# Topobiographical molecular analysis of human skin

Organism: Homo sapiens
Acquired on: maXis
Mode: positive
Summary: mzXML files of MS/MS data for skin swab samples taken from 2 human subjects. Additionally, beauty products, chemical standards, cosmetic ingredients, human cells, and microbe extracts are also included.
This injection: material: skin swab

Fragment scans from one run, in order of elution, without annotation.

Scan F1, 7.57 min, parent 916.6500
strong (>30%): 309.277 916.656
medium (5-30%): 295.226 310.282 467.339 565.971 789.983 899.627 914.636
weak (<5%): 133.082 161.131 191.177 212.106 298.278 337.112 545.332 816.048 913.510

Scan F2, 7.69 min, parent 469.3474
strong (>30%): 157.133 213.178 249.229 425.475 453.477 454.487 455.499
medium (5-30%): 93.102 151.196 167.126 171.166 217.262 245.296 307.284 310.274 413.876 451.480 467.487

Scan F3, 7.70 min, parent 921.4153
strong (>30%): 177.144 181.156 248.011 313.378 469.494 566.153 599.479 658.182 678.189 790.242 918.761 918.845 919.878
medium (5-30%): 118.113 136.119 213.177 229.987 464.473

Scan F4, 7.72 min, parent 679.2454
strong (>30%): 337.104 365.135 366.138
medium (5-30%): 338.109 367.139 677.415
weak (<5%): 119.084 159.121 191.103 231.190 283.261 414.376 455.364 481.354 604.461 659.430 677.515 677.627

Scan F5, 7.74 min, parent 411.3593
strong (>30%): 411.362
medium (5-30%): 105.069 107.047 133.100 143.085 156.143 163.075 167.085 173.130 211.149 213.159 221.225 251.050 265.134 285.262 335.308 340.234 373.209

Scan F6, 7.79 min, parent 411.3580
strong (>30%): 411.360
medium (5-30%): 145.100 393.350 395.369
weak (<5%): 107.046 123.116 127.081 157.102 163.109 197.134 212.153 216.180 237.176 261.107 275.195 281.230 340.230 352.305

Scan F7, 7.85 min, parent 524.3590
strong (>30%): 524.363
medium (5-30%): 95.086 105.036 133.105 163.133 169.088 207.098 227.124 245.135 339.290 340.293 365.138 486.377 509.384 510.382 521.213 522.224 522.337

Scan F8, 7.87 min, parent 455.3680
strong (>30%): 455.372
medium (5-30%): 133.103 141.127 143.106 145.063 150.057 165.128 173.111 192.102 198.142 203.180 223.148 239.241 247.086 265.108 277.210 281.247 439.335

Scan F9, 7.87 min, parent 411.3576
strong (>30%): 411.360
medium (5-30%): 395.356 409.385
weak (<5%): 95.090 101.051 105.069 107.047 133.096 143.087 144.090 147.116 159.111 185.131 187.144 200.168 205.924 213.170 239.191

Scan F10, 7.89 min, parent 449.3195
strong (>30%): 449.321
medium (5-30%): 105.071 119.090 133.092 149.092 164.064 173.093 245.180 254.168 261.096 331.253 403.664 413.372 424.137 428.365 433.329 447.321 447.352

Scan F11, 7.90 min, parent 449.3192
strong (>30%): 449.319
medium (5-30%): 173.137 180.136 195.124 198.116 199.108 200.114 219.133 221.150 229.127 234.978 263.239 270.132 337.115 409.303 412.371 431.236 447.233

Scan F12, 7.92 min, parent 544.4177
strong (>30%): 227.126 245.137 339.289 509.383 510.385
medium (5-30%): 109.099 125.097 201.171 228.129 243.124 246.139 265.256 299.256 337.114 340.296 507.358 508.370 528.376

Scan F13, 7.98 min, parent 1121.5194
strong (>30%): 1121.523
medium (5-30%): 129.067 177.089 188.143 208.103 246.140 269.221 378.999 503.066 577.314 637.447 710.522 745.339 799.379 800.378 999.485 1000.520 1117.580

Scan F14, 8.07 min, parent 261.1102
strong (>30%): 261.107
medium (5-30%): 131.088 198.133 209.150 225.136 227.133 259.100 259.114

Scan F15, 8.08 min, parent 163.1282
strong (>30%): 105.031 163.130
medium (5-30%): 104.060 106.041 107.034 107.072 121.088 122.057 131.104 135.034 147.122 149.118

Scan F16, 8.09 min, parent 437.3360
strong (>30%): 437.338
medium (5-30%): 107.084 173.103 173.124 341.261
weak (<5%): 95.088 97.066 123.081 141.108 143.082 157.128 164.150 173.148 204.153 237.166 279.201 281.250 435.225

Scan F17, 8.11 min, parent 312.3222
strong (>30%): 312.325
medium (5-30%): 105.034 149.059
weak (<5%): 109.101 123.116 125.094 139.103 155.100 156.093 170.996 193.157 212.167 242.284 247.039 249.216 252.232 310.124

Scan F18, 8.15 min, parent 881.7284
strong (>30%): 441.370 442.372
medium (5-30%): 107.047 127.072 156.088 163.016 163.154 177.168 178.133 199.131 219.095 304.237 401.336 408.379 423.310 533.378 861.631 879.538

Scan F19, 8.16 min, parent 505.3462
strong (>30%): 505.348
medium (5-30%): 109.098 131.061 177.121 184.102 185.109 199.142 229.140 247.246 267.158 277.253 309.279 310.283 331.286 345.291 373.259 467.368 487.388

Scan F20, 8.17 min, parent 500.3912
strong (>30%): 465.358 466.359
medium (5-30%): 105.035 121.064 149.094 167.107 209.114 227.128 241.138 261.106 313.277 387.246 467.362 498.384
weak (<5%): 111.039 123.116 195.100 219.130

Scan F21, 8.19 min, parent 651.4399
strong (>30%): 337.104 651.444
medium (5-30%): 125.058 163.121 227.122 267.200 281.257 309.171 338.108 339.110 387.234 442.368 456.379 613.458 617.484 633.507 635.451 649.436

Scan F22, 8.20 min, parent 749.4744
strong (>30%): 749.480
medium (5-30%): 111.045 125.093 153.125 173.151 191.106 227.126 267.122 291.212 309.278 337.100 454.252 472.258 522.379 746.504 747.454 747.510 747.641

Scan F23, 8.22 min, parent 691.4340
strong (>30%): 691.439
medium (5-30%): 209.078 415.228 483.367 654.456 689.424
weak (<5%): 123.074 125.096 227.128 228.131 249.105 377.229 397.217 484.366 653.452 655.463 688.483 689.469

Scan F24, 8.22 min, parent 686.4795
strong (>30%): 227.128 413.215 414.219 481.351 651.451 653.456 669.451 686.488
medium (5-30%): 95.084 123.079 125.093 397.221 415.233 482.350 483.368 484.362 652.446 670.459

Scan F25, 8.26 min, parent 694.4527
strong (>30%): 694.455
medium (5-30%): 125.095 171.104 228.131 510.387 691.484
weak (<5%): 209.083 227.127 241.193 283.133 327.774 328.754 485.359 509.371 656.459 675.480 692.417 692.492

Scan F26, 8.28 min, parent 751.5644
strong (>30%): 751.573
medium (5-30%): 115.113 117.092 127.074 173.152 229.193 262.257 309.268 337.109 366.128 497.268 509.380 715.428 719.459 719.513 733.529 749.502 749.536

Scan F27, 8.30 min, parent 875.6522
strong (>30%): 449.323 450.325
medium (5-30%): 107.082 247.171 405.375 439.352 443.277 444.368 445.365 451.331 531.359 533.364 557.315 721.530 872.614 873.535 873.585 875.654

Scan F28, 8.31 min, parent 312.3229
strong (>30%): 312.325
medium (5-30%): 149.057
weak (<5%): 93.073 107.088 131.090 159.114 173.132 191.191 234.157 251.166 277.204 293.147 293.201 295.223

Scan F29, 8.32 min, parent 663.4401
strong (>30%): 227.127 369.229 387.236 388.242 455.370 483.374 625.468 626.474 663.445
medium (5-30%): 107.085 125.095 245.135 313.273 314.279 456.366 627.479 643.471 644.488

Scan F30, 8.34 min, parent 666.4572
strong (>30%): 666.465
medium (5-30%): 105.071 175.144 243.208 253.104 253.187 265.247 287.200 288.698 370.215 389.342 395.201 485.301 533.383 599.428 600.434 663.458 664.477

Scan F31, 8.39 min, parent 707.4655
strong (>30%): 365.133 366.135 707.468
medium (5-30%): 110.069 135.049 147.115 211.022 211.143 242.145 289.177 311.195 379.313 485.379 668.479 692.405 704.510 705.461 705.522

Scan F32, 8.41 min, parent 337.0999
strong (>30%): 337.103
medium (5-30%): 149.133 321.316
weak (<5%): 107.038 111.113 139.114 153.090 163.146 164.138 170.154 184.174 184.888 198.188 205.191 209.223 212.194 261.186 303.296

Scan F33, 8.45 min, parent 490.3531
strong (>30%): 233.115 490.352
medium (5-30%): 131.086 141.054 149.090 159.119 165.128 169.086 177.070 205.100 207.124 212.115 234.118 235.128 263.250 265.147 285.215 389.354

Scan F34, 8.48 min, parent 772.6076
strong (>30%): 772.616
medium (5-30%): 95.084 121.102 125.096 133.080 161.128 196.979 227.086 283.187 337.100 341.335 347.233 365.137 417.224 755.594 756.587 769.493 770.550

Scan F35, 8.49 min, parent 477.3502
strong (>30%): 477.354
medium (5-30%): 153.085 200.024 215.059 261.106 322.341 325.282 327.131 337.113 441.258 457.228 459.291 475.340

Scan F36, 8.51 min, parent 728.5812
strong (>30%): 227.125 728.587
medium (5-30%): 133.088 145.103 163.113 177.111 249.103 365.138 435.238 453.244 454.243 521.380 570.463 691.476 709.485 711.554 725.485 726.518

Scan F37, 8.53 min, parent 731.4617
strong (>30%): 731.468
medium (5-30%): 97.097 156.095 197.116 249.108 328.282 337.100 365.133 437.678 439.235 455.256 523.388 570.477 571.512 712.606 728.581 729.454 729.588

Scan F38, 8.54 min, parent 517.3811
strong (>30%): 517.384
medium (5-30%): 109.066 113.061 162.132 164.115 177.091 178.093 193.116 233.108 240.166 255.228 261.141 262.183 366.141 481.379 482.362 482.392 515.363

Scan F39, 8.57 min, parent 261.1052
strong (>30%): 261.107
medium (5-30%): 113.057 131.083 149.100 151.116 207.135 225.154 227.166
weak (<5%): 259.096

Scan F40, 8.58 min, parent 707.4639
strong (>30%): 365.134
medium (5-30%): 337.106 366.136 367.138 395.363 413.369 707.467
weak (<5%): 139.108 151.072 213.170 236.135 283.143 327.195 571.009 626.886 704.508 704.637 705.540

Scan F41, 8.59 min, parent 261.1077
strong (>30%): 261.110
medium (5-30%): 135.002 177.115 207.138
weak (<5%): 125.096 167.098 209.158 227.163

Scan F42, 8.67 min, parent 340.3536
strong (>30%): 340.356
medium (5-30%): 105.033 163.076 338.108
weak (<5%): 111.110 183.132 298.306 325.318 337.098 338.351

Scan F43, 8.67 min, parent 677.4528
strong (>30%): 283.263 337.102 365.134 366.140 677.461
medium (5-30%): 117.090 163.074 268.163 284.267 338.106 367.141 373.220 395.362 400.243 409.228 639.503 640.482 675.463

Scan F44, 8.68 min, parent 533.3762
strong (>30%): 533.379
medium (5-30%): 495.390
weak (<5%): 109.068 121.062 135.113 173.158 180.102 210.125 239.139 243.171 245.162 262.247 284.326 353.070 477.378 494.378 498.467 531.371

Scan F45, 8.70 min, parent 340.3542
strong (>30%): 163.074 338.106 340.356
medium (5-30%): 105.032
weak (<5%): 95.049 141.115 151.113 301.110 305.209 319.075 338.336

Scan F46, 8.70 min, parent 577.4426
strong (>30%): 337.103 577.443
medium (5-30%): 115.112 173.152 177.082 227.192 261.112 267.158 293.214 338.105 365.135 568.933 569.437 569.934 571.402 571.898 575.382 575.447

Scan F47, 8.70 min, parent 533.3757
strong (>30%): 533.379
medium (5-30%): 91.054 105.069 107.083 137.101 201.111 229.142 233.114 251.172 275.270 284.297 334.165 337.105 461.143 495.405 497.406 530.860 531.377

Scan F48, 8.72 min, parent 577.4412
strong (>30%): 337.102 365.134 577.445
medium (5-30%): 115.109 261.106 265.153 267.155 277.211 295.222 338.105 568.935 569.433 569.934 570.438 571.410 571.904 575.413 575.465

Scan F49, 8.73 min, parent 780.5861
strong (>30%): 283.263 365.134 777.534 780.593
medium (5-30%): 101.101 173.152 176.139 193.136 298.741 317.175 337.101 375.825 443.256 447.246 501.278 777.610 778.534 778.678

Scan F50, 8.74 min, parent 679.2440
strong (>30%): 337.103 365.134
medium (5-30%): 173.149 214.156 233.181 251.125 263.157 267.157 283.264 284.268 338.106 366.138 367.142 664.481 676.491 676.604 677.473 677.608

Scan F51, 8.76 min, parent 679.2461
strong (>30%): 337.102 365.134 366.140
medium (5-30%): 183.097 283.263 338.103 619.469 675.477 676.607 677.474
weak (<5%): 162.147 277.180 299.247 360.268 377.248 395.357 676.475 677.614

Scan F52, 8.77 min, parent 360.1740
strong (>30%): 105.032 163.075
medium (5-30%): 164.077
weak (<5%): 99.022 106.034 142.959 161.063 165.078 179.105 185.120 261.199 325.203 343.155

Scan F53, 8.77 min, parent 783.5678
strong (>30%): 365.136 780.588 781.092 781.590
medium (5-30%): 137.136 157.103 175.134 263.118 272.195 338.099 360.215 408.363 413.191 481.349 769.549 772.091 780.682 781.877

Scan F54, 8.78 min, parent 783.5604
strong (>30%): 365.135 780.595 781.093 781.597 783.571
medium (5-30%): 117.089 173.154 187.144 227.135 233.178 337.109 481.358 548.452 617.473 745.538 765.581 779.597 780.804

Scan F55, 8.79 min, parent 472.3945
strong (>30%): 125.059 143.069 295.299 437.361 455.371 456.372
medium (5-30%): 97.066 151.149 175.015 189.135 277.286 303.153 316.181 438.368 439.360 456.414 459.311 472.400

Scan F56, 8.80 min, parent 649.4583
strong (>30%): 337.105 649.464
medium (5-30%): 95.090 123.116 217.195 227.104 233.075 297.165 335.195 338.105 349.211 354.233 429.365 486.352 646.117 647.391 647.445 647.484

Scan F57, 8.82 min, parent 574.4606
strong (>30%): 133.099 227.126 227.198 245.138 317.170 369.334 377.280 538.412 539.435
medium (5-30%): 154.103 171.102 277.215 337.101 338.108 339.112 537.415 571.389 571.429

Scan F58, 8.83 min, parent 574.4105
strong (>30%): 261.108 317.171 337.107 574.414
medium (5-30%): 171.098 193.084 207.136 213.159 225.114 227.198 259.089 318.175 338.104 365.131 478.431 533.346 538.395 539.428

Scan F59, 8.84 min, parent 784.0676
strong (>30%): 780.592 781.097 781.597 782.097
medium (5-30%): 115.113 117.090 173.153 283.167 298.738 328.321 337.110 365.134 366.128 427.304 445.313 768.594 769.588 784.077

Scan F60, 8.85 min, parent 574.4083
strong (>30%): 317.172 337.103 365.138 574.411
medium (5-30%): 95.084 109.098 203.146 227.197 261.107 266.219 267.190 319.014 415.254 537.408 539.440 557.371 559.493 571.392

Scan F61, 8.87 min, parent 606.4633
strong (>30%): 365.135 606.469
medium (5-30%): 117.095 261.108 267.152 268.157 313.230 366.139 423.353 472.390 597.950 598.459 598.952 600.436 601.439 603.445 604.393 604.453

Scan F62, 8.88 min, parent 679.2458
strong (>30%): 337.103 365.136 366.143 439.204 663.455
medium (5-30%): 283.262 284.266 327.077 338.107 383.142 440.210 495.271 664.455 665.465 676.470 676.603 677.471 677.613

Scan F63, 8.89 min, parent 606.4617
strong (>30%): 117.091 173.153 261.112 267.154 365.135 366.143 597.958 598.456 600.435 603.425 604.419 604.463
medium (5-30%): 115.114 174.151 232.197 270.226 423.356 600.940

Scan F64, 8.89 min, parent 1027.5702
strong (>30%): 365.136
medium (5-30%): 366.137 367.141 495.273 685.438
weak (<5%): 363.439 415.244 439.208 552.336 573.421 591.449 663.458 686.440 687.436 1023.689 1023.746 1024.685 1025.753

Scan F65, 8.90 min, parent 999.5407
strong (>30%): 337.106
medium (5-30%): 255.236 338.107 664.466 685.440 686.444 995.742 997.687 999.547
weak (<5%): 137.092 214.171 299.245 333.176 419.295 497.269 573.412 731.394 996.660

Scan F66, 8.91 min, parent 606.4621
strong (>30%): 365.134 606.468
medium (5-30%): 115.108 117.092 173.151 231.197 261.107 267.153 279.195 321.166 348.225 366.141 597.960 598.454 598.959 599.461 600.439 603.444

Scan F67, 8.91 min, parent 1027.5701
strong (>30%): 365.136
medium (5-30%): 317.170 366.139 685.430
weak (<5%): 243.101 345.229 367.138 439.202 497.286 551.319 553.343 573.420 575.450 577.424 686.441 687.460 829.343 1025.719

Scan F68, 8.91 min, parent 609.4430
strong (>30%): 597.961 598.456 606.465 606.971 607.469
medium (5-30%): 115.110 173.150 204.154 267.155 277.212 291.214 293.173 295.226 365.139 577.455 598.957 600.429 600.948

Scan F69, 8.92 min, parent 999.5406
strong (>30%): 337.104
medium (5-30%): 338.108 339.108 685.436 686.438 999.547
weak (<5%): 107.086 169.091 317.173 419.244 496.267 519.397 574.431 576.421 664.463 685.520 997.677 997.732

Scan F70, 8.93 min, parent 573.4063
strong (>30%): 573.410
medium (5-30%): 130.897 248.154 261.110 279.193 280.201 296.304 317.172 319.189 337.099 338.111 365.135 413.381 517.384 537.412 538.417 539.427 571.417

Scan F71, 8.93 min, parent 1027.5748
strong (>30%): 365.136
medium (5-30%): 366.139 685.437 686.440
weak (<5%): 235.125 309.286 365.194 367.137 439.202 495.262 496.270 533.371 535.389 573.413 663.451 664.460 1025.786 1027.584

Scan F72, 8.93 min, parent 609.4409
strong (>30%): 606.465 606.968 609.445
medium (5-30%): 116.080 165.092 173.151 174.154 265.137 267.151 269.718 331.276 365.137 597.953 598.456 600.433 600.937 607.418 607.470

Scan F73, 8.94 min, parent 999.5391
strong (>30%): 337.104
medium (5-30%): 135.081 233.115 338.108 339.107 505.378 685.433 686.437 999.545
weak (<5%): 149.131 234.119 357.087 517.387 659.445 687.429 688.436 996.719 997.745

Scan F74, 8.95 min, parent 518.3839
strong (>30%): 233.112 518.387
medium (5-30%): 105.020 105.034 105.067 109.103 135.118 144.097 161.096 177.089 195.137 251.119 251.179 261.142 283.147 512.196 515.357 515.396
